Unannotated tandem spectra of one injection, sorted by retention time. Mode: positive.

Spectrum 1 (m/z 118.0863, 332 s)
  [117.147, 14.97]
  [118.086, 100.00]

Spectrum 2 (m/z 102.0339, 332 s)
  [79.019, 100.00]
  [88.024, 86.47]
  [97.027, 51.12]

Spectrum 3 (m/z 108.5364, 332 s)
  [89.964, 42.11]
  [97.511, 59.67]
  [98.512, 100.00]

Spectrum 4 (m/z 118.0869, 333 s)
  [76.538, 28.52]
  [118.088, 100.00]

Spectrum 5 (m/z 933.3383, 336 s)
  [249.203, 18.80]
  [267.047, 14.10]
  [299.736, 15.66]
  [301.253, 13.57]
  [319.043, 13.05]
  [337.109, 36.55]
  [338.107, 20.10]
  [347.011, 20.63]
  [451.039, 42.04]
  [453.195, 18.54]
  [469.047, 56.15]
  [471.057, 16.97]
  [573.337, 17.75]
  [619.226, 100.00]
  [620.229, 20.63]
  [625.778, 14.62]
  [637.228, 23.24]
  [639.221, 14.10]
  [649.370, 16.71]
  [654.349, 15.41]
  [765.363, 13.05]
  [933.331, 14.62]

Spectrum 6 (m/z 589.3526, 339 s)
  [111.040, 44.95]
  [175.082, 55.03]
  [189.109, 52.29]
  [227.129, 38.53]
  [253.097, 55.96]
  [289.144, 61.47]
  [299.213, 42.21]
  [307.192, 46.78]
  [319.238, 54.15]
  [322.275, 53.22]
  [323.277, 100.00]
  [337.108, 50.44]
  [341.136, 48.63]
  [387.257, 55.96]
  [449.373, 43.12]
  [457.182, 52.29]
  [465.272, 51.37]
  [478.160, 47.71]
  [533.040, 50.44]
  [555.181, 41.28]
  [555.331, 46.78]
  [586.362, 40.36]

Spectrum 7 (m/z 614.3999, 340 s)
  [99.042, 39.14]
  [122.106, 52.88]
  [171.098, 34.06]
  [228.122, 44.92]
  [240.071, 34.79]
  [252.269, 49.27]
  [260.141, 46.39]
  [261.113, 34.06]
  [265.273, 40.58]
  [282.277, 100.00]
  [293.219, 35.50]
  [296.691, 44.92]
  [300.291, 76.81]
  [301.287, 75.34]
  [322.257, 36.23]
  [346.884, 36.23]
  [372.223, 36.96]
  [467.277, 36.96]
  [497.207, 40.58]
  [511.264, 48.56]
  [514.911, 33.33]
  [612.379, 36.96]

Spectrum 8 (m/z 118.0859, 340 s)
  [80.990, 33.33]
  [118.088, 100.00]

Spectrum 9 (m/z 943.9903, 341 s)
  [235.226, 38.92]
  [239.056, 30.20]
  [282.107, 29.54]
  [315.152, 30.20]
  [342.809, 34.23]
  [367.143, 36.91]
  [369.169, 28.86]
  [374.328, 30.20]
  [383.242, 33.54]
  [404.877, 38.92]
  [445.995, 30.88]
  [525.284, 44.97]
  [526.333, 30.20]
  [535.572, 30.20]
  [537.238, 38.92]
  [589.264, 31.54]
  [651.428, 32.23]
  [696.501, 31.54]
  [716.985, 32.89]
  [905.472, 31.54]
  [936.669, 30.88]
  [943.993, 100.00]

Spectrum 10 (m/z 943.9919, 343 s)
  [133.087, 22.85]
  [139.074, 30.96]
  [255.234, 28.10]
  [343.122, 23.80]
  [356.920, 22.85]
  [367.159, 47.14]
  [372.887, 26.66]
  [383.211, 24.28]
  [417.299, 22.85]
  [421.183, 24.28]
  [438.184, 27.15]
  [454.182, 25.24]
  [577.147, 23.33]
  [582.274, 22.38]
  [626.356, 24.28]
  [630.742, 27.15]
  [649.314, 21.42]
  [709.415, 23.33]
  [733.652, 23.33]
  [789.200, 26.20]
  [941.184, 22.38]
  [943.993, 100.00]

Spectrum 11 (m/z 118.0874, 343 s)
  [118.086, 100.00]

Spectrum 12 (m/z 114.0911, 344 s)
  [113.058, 32.47]
  [114.089, 100.00]

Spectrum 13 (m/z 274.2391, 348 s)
  [85.097, 58.11]
  [101.055, 47.85]
  [107.092, 56.40]
  [109.103, 28.20]
  [112.117, 40.16]
  [123.114, 51.27]
  [149.015, 39.31]
  [173.007, 53.86]
  [190.174, 64.11]
  [210.753, 23.93]
  [211.843, 11.11]
  [212.089, 26.49]
  [212.973, 36.74]
  [221.190, 94.87]
  [226.141, 28.20]
  [228.077, 23.07]
  [239.193, 52.98]
  [257.209, 17.94]
  [257.245, 100.00]
  [257.761, 6.84]
  [260.057, 43.58]
  [267.301, 29.91]

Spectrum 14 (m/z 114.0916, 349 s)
  [82.540, 39.67]
  [114.093, 100.00]

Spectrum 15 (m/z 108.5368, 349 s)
  [98.018, 58.25]
  [98.512, 100.00]

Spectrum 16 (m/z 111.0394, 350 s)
  [74.979, 78.22]
  [79.020, 84.62]
  [81.909, 7.69]
  [97.027, 71.78]
  [99.012, 70.51]
  [100.038, 100.00]

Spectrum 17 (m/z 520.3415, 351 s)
  [104.112, 57.57]
  [105.109, 46.97]
  [124.996, 42.43]
  [160.918, 39.40]
  [163.076, 40.16]
  [166.060, 43.19]
  [181.121, 50.00]
  [184.075, 95.46]
  [185.074, 68.16]
  [269.153, 41.67]
  [311.184, 53.81]
  [338.191, 36.35]
  [343.229, 39.40]
  [359.176, 46.97]
  [369.134, 36.35]
  [375.186, 36.35]
  [381.139, 41.67]
  [408.336, 41.67]
  [409.301, 39.40]
  [453.957, 39.40]
  [498.498, 46.97]
  [520.345, 100.00]

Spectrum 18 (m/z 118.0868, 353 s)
  [101.477, 20.00]
  [118.086, 100.00]

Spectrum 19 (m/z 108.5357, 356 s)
  [98.512, 100.00]
  [99.492, 16.52]

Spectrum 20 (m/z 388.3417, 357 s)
  [175.018, 51.61]
  [185.133, 32.25]
  [221.117, 21.78]
  [234.982, 38.72]
  [239.828, 30.64]
  [242.046, 48.39]
  [244.213, 29.83]
  [250.151, 25.81]
  [253.002, 66.94]
  [269.246, 74.17]
  [269.274, 30.64]
  [270.249, 87.89]
  [271.251, 46.78]
  [277.167, 34.67]
  [277.216, 39.53]
  [295.228, 29.83]
  [310.245, 29.03]
  [324.219, 31.45]
  [368.336, 22.58]
  [369.398, 22.58]
  [385.151, 37.08]
  [388.344, 100.00]

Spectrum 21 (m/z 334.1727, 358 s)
  [105.032, 28.37]
  [121.108, 25.27]
  [149.064, 35.99]
  [167.071, 23.18]
  [210.030, 15.22]
  [245.233, 21.11]
  [253.215, 100.00]
  [254.218, 15.92]
  [255.226, 13.84]
  [281.182, 12.46]
  [283.173, 14.88]
  [283.896, 18.69]
  [319.288, 13.84]

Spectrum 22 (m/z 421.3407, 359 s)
  [115.107, 29.74]
  [171.137, 28.37]
  [192.878, 29.74]
  [234.181, 33.79]
  [261.168, 40.55]
  [288.193, 38.53]
  [290.150, 27.03]
  [303.168, 31.76]
  [318.273, 46.63]
  [323.304, 31.76]
  [328.313, 38.53]
  [351.137, 33.11]
  [359.207, 30.40]
  [364.345, 41.21]
  [385.160, 35.13]
  [385.276, 29.74]
  [387.151, 43.24]
  [399.201, 29.74]
  [401.998, 31.76]
  [402.289, 29.05]
  [405.169, 30.40]
  [421.344, 100.00]

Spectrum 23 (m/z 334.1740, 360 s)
  [93.041, 13.71]
  [110.860, 8.87]
  [149.067, 29.03]
  [150.061, 22.99]
  [216.118, 15.72]
  [253.214, 100.00]
  [254.215, 19.36]
  [255.250, 20.17]
  [256.931, 13.31]
  [280.926, 18.96]
  [293.229, 31.45]
  [306.997, 14.11]
  [319.284, 12.50]
  [332.198, 20.17]

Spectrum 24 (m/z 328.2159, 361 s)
  [85.062, 50.00]
  [101.057, 50.94]
  [152.945, 24.53]
  [164.150, 11.32]
  [170.190, 34.89]
  [201.005, 40.55]
  [203.096, 46.23]
  [207.193, 48.12]
  [211.166, 42.43]
  [220.984, 43.38]
  [231.230, 100.00]
  [231.742, 15.09]
  [248.265, 93.38]
  [249.262, 45.29]
  [253.252, 50.94]
  [264.245, 42.43]
  [280.303, 38.66]
  [284.013, 34.89]
  [295.229, 48.12]
  [310.315, 39.61]
  [311.233, 27.36]
  [326.241, 45.29]

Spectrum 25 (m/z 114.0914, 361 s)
  [113.111, 26.46]
  [114.037, 25.22]
  [114.071, 27.73]
  [114.090, 100.00]

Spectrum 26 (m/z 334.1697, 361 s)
  [132.983, 36.06]
  [149.061, 100.00]
  [150.065, 37.70]
  [183.140, 49.17]
  [197.925, 34.42]
  [218.926, 25.42]
  [253.213, 32.79]
  [287.030, 21.31]
  [301.180, 15.58]
  [316.205, 29.52]
  [321.993, 27.88]

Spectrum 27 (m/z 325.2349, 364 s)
  [109.096, 42.23]
  [121.104, 51.72]
  [133.086, 44.80]
  [134.102, 43.08]
  [151.077, 63.77]
  [175.142, 50.00]
  [176.119, 35.33]
  [188.972, 36.19]
  [231.197, 45.68]
  [239.105, 42.23]
  [250.806, 28.44]
  [265.247, 37.07]
  [273.127, 42.23]
  [273.226, 29.30]
  [282.023, 42.23]
  [282.300, 37.07]
  [285.287, 55.17]
  [289.192, 41.36]
  [304.890, 36.19]
  [307.753, 37.91]
  [311.229, 29.30]
  [325.231, 100.00]

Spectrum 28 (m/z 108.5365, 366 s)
  [87.006, 36.16]
  [95.511, 44.68]
  [96.009, 44.68]
  [98.513, 100.00]
  [105.012, 16.31]

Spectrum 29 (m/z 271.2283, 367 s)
  [109.107, 75.00]
  [113.096, 48.87]
  [125.134, 55.67]
  [135.018, 94.37]
  [139.163, 100.00]
  [143.941, 92.10]
  [149.099, 61.38]
  [155.143, 52.27]
  [159.886, 51.13]
  [161.062, 44.33]
  [165.137, 70.46]
  [203.118, 67.06]
  [208.216, 48.87]
  [225.227, 61.38]
  [235.201, 63.65]
  [253.209, 65.92]
  [257.253, 15.91]
  [258.192, 25.00]

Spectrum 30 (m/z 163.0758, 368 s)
  [84.958, 16.04]
  [104.042, 19.81]
  [105.032, 46.22]
  [106.035, 15.41]
  [143.998, 12.26]
  [163.077, 100.00]

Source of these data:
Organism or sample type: Homo sapiens
Instrument: maXis
Clinical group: healthy
Material: skin swab, Foot
Treatment: common beauty products applied
Time: week 6.5
Method: C18 positive ESI, maXis Q-TOF
Data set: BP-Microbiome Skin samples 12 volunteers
